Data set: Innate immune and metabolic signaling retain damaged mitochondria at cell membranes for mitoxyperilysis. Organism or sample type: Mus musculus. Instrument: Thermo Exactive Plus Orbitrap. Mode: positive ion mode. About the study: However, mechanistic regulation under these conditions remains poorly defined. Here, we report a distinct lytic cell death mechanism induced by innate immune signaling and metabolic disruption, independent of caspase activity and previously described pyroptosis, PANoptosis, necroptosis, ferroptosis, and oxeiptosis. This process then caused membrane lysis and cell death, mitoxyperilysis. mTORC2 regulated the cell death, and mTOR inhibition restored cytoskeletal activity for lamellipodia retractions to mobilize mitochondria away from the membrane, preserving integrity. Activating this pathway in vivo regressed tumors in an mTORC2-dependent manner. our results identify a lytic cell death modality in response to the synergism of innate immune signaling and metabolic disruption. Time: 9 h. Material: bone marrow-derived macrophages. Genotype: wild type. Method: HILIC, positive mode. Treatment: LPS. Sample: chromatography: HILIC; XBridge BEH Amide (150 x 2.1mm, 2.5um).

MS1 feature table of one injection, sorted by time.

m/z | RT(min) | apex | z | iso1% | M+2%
83.0854 | 12.93 | 2.0e6 | 1 | 6 | -
599.3178 | 12.93 | 9.1e5 | 1 | 31 | -
621.2990 | 12.93 | 7.0e5 | - | - | -
155.1541 | 12.93 | 5.7e5 | - | - | -
318.1802 | 12.93 | 5.6e5 | - | - | -
342.2377 | 12.93 | 2.1e5 | - | - | -
274.0914 | 12.97 | 2.5e6 | 1 | 12 | -
292.1019 | 12.97 | 1.2e6 | 1 | 11 | -
585.3387 | 12.97 | 6.4e5 | - | - | -
311.2572 | 12.97 | 2.8e5 | - | - | -
151.0056 | 12.97 | 2.8e5 | - | - | -
169.1334 | 12.97 | 2.8e5 | - | - | -
243.1333 | 12.97 | 2.4e5 | - | - | -
132.1382 | 12.97 | 2.2e5 | - | - | -
599.5472 | 13.01 | 3.1e6 | 1 | 39 | 7
125.1073 | 13.01 | 1.1e6 | - | - | -
213.1958 | 13.01 | 9.0e5 | 1 | 10 | -
700.5695 | 13.01 | 6.0e5 | - | - | -
588.3548 | 13.01 | 3.6e5 | - | - | -
520.5082 | 13.01 | 3.2e5 | - | - | -
862.6209 | 13.01 | 2.9e5 | - | - | -
378.1478 | 13.01 | 2.6e5 | - | - | -
579.3480 | 13.01 | 2.5e5 | 2 | 60 | -
555.2914 | 13.05 | 8.6e5 | - | - | -
279.1695 | 13.05 | 7.4e5 | 1 | 17 | -
239.2113 | 13.05 | 2.5e5 | - | - | -
528.1793 | 13.05 | 2.1e5 | - | - | -
129.1021 | 13.09 | 3.0e6 | 1 | 5 | -
259.1030 | 13.09 | 1.5e6 | 1 | 12 | -
127.0613 | 13.09 | 3.8e5 | - | - | -
187.1439 | 13.13 | 1.1e6 | - | - | -
221.1694 | 13.13 | 6.0e5 | - | - | -
153.0479 | 13.13 | 4.3e5 | - | - | -
206.1748 | 13.13 | 2.7e5 | - | - | -
441.3313 | 13.13 | 2.3e5 | - | - | -
246.2057 | 13.17 | 1.4e6 | 1 | 15 | -
253.1904 | 13.17 | 2.9e5 | - | - | -
465.3442 | 13.21 | 9.2e5 | - | - | -
225.1957 | 13.21 | 4.1e5 | - | - | -
119.0351 | 13.25 | 1.4e6 | - | - | -
441.2445 | 13.25 | 1.1e6 | - | - | -
110.0347 | 13.25 | 7.5e5 | - | - | -
228.0974 | 13.25 | 7.2e5 | - | - | -
137.0281 | 13.25 | 4.8e5 | - | - | -
172.1693 | 13.25 | 3.6e5 | - | - | -
259.2050 | 13.25 | 2.5e5 | - | - | -
240.1700 | 13.25 | 2.2e5 | - | - | -
286.1501 | 13.25 | 2.1e5 | - | - | -
537.1682 | 13.29 | 1.6e6 | 1 | 26 | -
314.1449 | 13.29 | 1.6e6 | - | - | -
285.0821 | 13.29 | 1.2e6 | 1 | 12 | -
137.0881 | 13.29 | 1.1e6 | - | - | -
270.0846 | 13.29 | 8.4e5 | - | - | -
137.0025 | 13.29 | 7.2e5 | - | - | -
155.1177 | 13.29 | 6.7e5 | - | - | -
139.0523 | 13.29 | 6.4e5 | 1 | 15 | -
187.1261 | 13.29 | 6.0e5 | - | - | -
157.0130 | 13.29 | 3.8e5 | - | - | -
137.0639 | 13.29 | 3.2e5 | - | - | -
255.1737 | 13.29 | 2.4e5 | - | - | -
368.1725 | 13.33 | 7.0e5 | - | - | -
354.1761 | 13.33 | 3.0e5 | - | - | -
120.0192 | 13.33 | 2.9e5 | - | - | -
551.0608 | 13.33 | 2.2e5 | - | - | -
86.0963 | 13.37 | 1.7e6 | - | - | -
164.1390 | 13.37 | 2.7e5 | - | - | -
137.0603 | 13.37 | 2.3e5 | - | - | -
495.0621 | 13.37 | 2.3e5 | - | - | -
184.1694 | 13.41 | 1.8e6 | - | - | -
266.1379 | 13.41 | 8.3e5 | - | - | -
160.0755 | 13.41 | 8.0e5 | - | - | -
265.1540 | 13.41 | 6.5e5 | 1 | 14 | -
88.0868 | 13.41 | 4.2e5 | - | - | -
102.0912 | 13.41 | 3.9e5 | - | - | -
197.1647 | 13.41 | 3.5e5 | - | - | -
223.1436 | 13.41 | 2.1e5 | - | - | -
215.1750 | 13.45 | 3.2e6 | 1 | 13 | -
245.1853 | 13.45 | 1.8e6 | 1 | 13 | -
138.1275 | 13.45 | 1.5e6 | - | - | -
110.0348 | 13.45 | 8.2e5 | - | - | -
137.0870 | 13.45 | 7.1e5 | - | - | -
206.1649 | 13.45 | 5.7e5 | - | - | -
154.1337 | 13.45 | 4.4e5 | - | - | -
73.0760 | 13.45 | 3.8e5 | - | - | -
84.0807 | 13.45 | 2.2e5 | - | - | -
267.0717 | 13.49 | 1.7e6 | 1 | 12 | -
137.0876 | 13.49 | 1.1e6 | - | - | -
123.1166 | 13.49 | 6.3e5 | - | - | -
271.0912 | 13.49 | 5.6e5 | - | - | -
141.1021 | 13.49 | 4.3e5 | - | - | -
559.3436 | 13.49 | 3.7e5 | - | - | -
716.0581 | 13.49 | 2.6e5 | - | - | -
67.0289 | 13.49 | 2.6e5 | - | - | -
126.1025 | 13.49 | 2.5e5 | - | - | -
546.3311 | 13.49 | 2.3e5 | - | - | -
137.0302 | 13.53 | 2.1e5 | - | - | -
137.0033 | 13.57 | 1.0e6 | - | - | -
185.1282 | 13.57 | 5.4e5 | - | - | -
137.0620 | 13.57 | 3.8e5 | - | - | -
137.0281 | 13.57 | 3.5e5 | - | - | -
251.2224 | 13.57 | 3.2e5 | - | - | -
733.9555 | 13.57 | 3.0e5 | 2 | 116 | -
136.0377 | 13.57 | 2.1e5 | - | - | -
244.1537 | 13.60 | 5.4e5 | - | - | -
559.1493 | 13.64 | 1.8e6 | 1 | 19 | -
689.8915 | 13.64 | 1.6e6 | 2 | 75 | -
204.1492 | 13.64 | 1.6e6 | 1 | 14 | -
119.0351 | 13.64 | 1.5e6 | - | - | -
281.1157 | 13.64 | 1.2e6 | - | - | -
700.8825 | 13.64 | 6.8e5 | 2 | 83 | -
819.2847 | 13.64 | 6.2e5 | 1 | 32 | -
181.1333 | 13.64 | 3.6e5 | - | - | -
711.8736 | 13.64 | 3.5e5 | 2 | 118 | -
315.1482 | 13.64 | 2.9e5 | - | - | -
152.1180 | 13.64 | 2.6e5 | - | - | -
328.1372 | 13.64 | 2.5e5 | - | - | -
205.0896 | 13.64 | 2.1e5 | - | - | -
274.0913 | 13.68 | 1.7e6 | 1 | 15 | -
292.1018 | 13.68 | 1.5e6 | 1 | 12 | -
173.1647 | 13.68 | 8.8e5 | - | - | -
669.8963 | 13.68 | 7.8e5 | 2 | 78 | -
137.0034 | 13.68 | 7.3e5 | - | - | -
680.8861 | 13.68 | 7.1e5 | 2 | 66 | -
137.0887 | 13.68 | 6.5e5 | - | - | -
146.1175 | 13.72 | 3.2e5 | - | - | -
720.9472 | 13.72 | 2.8e5 | 2 | 116 | -
104.0788 | 13.76 | 1.2e6 | - | - | -
501.0532 | 13.76 | 6.1e5 | - | - | -
60.0809 | 13.76 | 4.8e5 | - | - | -
344.2137 | 13.76 | 2.5e5 | - | - | -
104.0774 | 13.76 | 2.1e5 | - | - | -
711.0672 | 13.80 | 3.0e6 | 1 | 13 | -
717.0584 | 13.80 | 1.5e6 | - | - | -
448.0498 | 13.80 | 1.4e6 | - | - | -
499.0560 | 13.80 | 7.8e5 | - | - | -
450.0467 | 13.80 | 5.8e5 | - | - | -
88.0635 | 13.80 | 4.7e5 | - | - | -
136.0755 | 13.80 | 3.4e5 | - | - | -
503.0501 | 13.80 | 3.0e5 | - | - | -
553.0583 | 13.80 | 2.5e5 | - | - | -
625.3712 | 13.80 | 2.2e5 | - | - | -
715.0613 | 13.84 | 2.9e6 | - | - | -
389.0553 | 13.84 | 7.3e5 | - | - | -
304.1647 | 13.84 | 4.2e5 | - | - | -
707.0731 | 13.84 | 4.0e5 | - | - | -
533.8572 | 13.84 | 3.3e5 | - | - | -
714.0611 | 13.84 | 2.9e5 | - | - | -
341.0433 | 13.84 | 2.3e5 | - | - | -
152.0566 | 13.88 | 2.4e6 | 1 | 6 | -
368.1594 | 13.88 | 2.5e5 | - | - | -
242.1413 | 13.88 | 2.0e5 | - | - | -
127.1229 | 13.92 | 5.5e5 | - | - | -
157.0971 | 13.92 | 3.2e5 | - | - | -
84.0807 | 13.92 | 3.1e5 | - | - | -
309.1371 | 13.96 | 6.8e5 | - | - | -
199.1803 | 13.96 | 4.5e5 | - | - | -
524.3500 | 13.96 | 4.4e5 | 2 | 41 | -
614.3800 | 13.96 | 2.5e5 | - | - | -
89.0708 | 13.96 | 2.2e5 | - | - | -
616.3657 | 13.96 | 2.0e5 | 2 | 50 | -
187.0534 | 14.00 | 7.8e5 | - | - | -
265.1541 | 14.00 | 6.0e5 | - | - | -
533.3553 | 14.00 | 5.4e5 | 1 | 27 | -
117.1022 | 14.00 | 3.6e5 | - | - | -
342.0433 | 14.04 | 2.6e6 | - | - | -
295.1644 | 14.04 | 2.2e6 | - | - | -
285.0462 | 14.04 | 2.1e6 | - | - | -
120.1018 | 14.04 | 1.7e6 | - | - | -
287.0432 | 14.04 | 1.2e6 | - | - | -
283.0492 | 14.04 | 1.2e6 | - | - | -
116.0818 | 14.04 | 1.2e6 | - | - | -
181.0374 | 14.04 | 1.1e6 | - | - | -
60.0558 | 14.04 | 5.3e5 | - | - | -
289.0403 | 14.04 | 4.4e5 | - | - | -
230.0461 | 14.04 | 3.5e5 | - | - | -
159.1491 | 14.08 | 5.4e5 | - | - | -
334.1123 | 14.12 | 2.2e6 | 1 | 15 | -
102.0913 | 14.12 | 9.3e5 | - | - | -
496.1654 | 14.12 | 6.4e5 | - | - | -
220.0826 | 14.12 | 4.1e5 | - | - | -
780.9315 | 14.12 | 3.0e5 | - | - | -
139.0025 | 14.12 | 3.0e5 | - | - | -
236.0946 | 14.16 | 1.9e6 | 1 | 10 | -
124.0868 | 14.16 | 9.5e5 | - | - | -
160.1808 | 14.16 | 5.0e5 | - | - | -
862.6211 | 14.16 | 4.8e5 | 1 | 39 | -
115.1229 | 14.16 | 4.4e5 | - | - | -
114.0661 | 14.16 | 3.9e5 | - | - | -
251.0449 | 14.16 | 3.6e5 | - | - | -
515.1688 | 14.16 | 2.8e5 | - | - | -
234.0402 | 14.16 | 2.7e5 | - | - | -
204.0687 | 14.16 | 2.4e5 | - | - | -
87.0916 | 14.20 | 2.4e6 | - | - | -
164.1281 | 14.20 | 2.1e6 | - | - | -
245.0585 | 14.20 | 1.1e6 | - | - | -
129.1021 | 14.20 | 1.0e6 | - | - | -
113.1072 | 14.20 | 9.8e5 | - | - | -
118.1226 | 14.20 | 9.3e5 | - | - | -
497.0590 | 14.20 | 6.7e5 | - | - | -
143.0727 | 14.20 | 6.2e5 | - | - | -
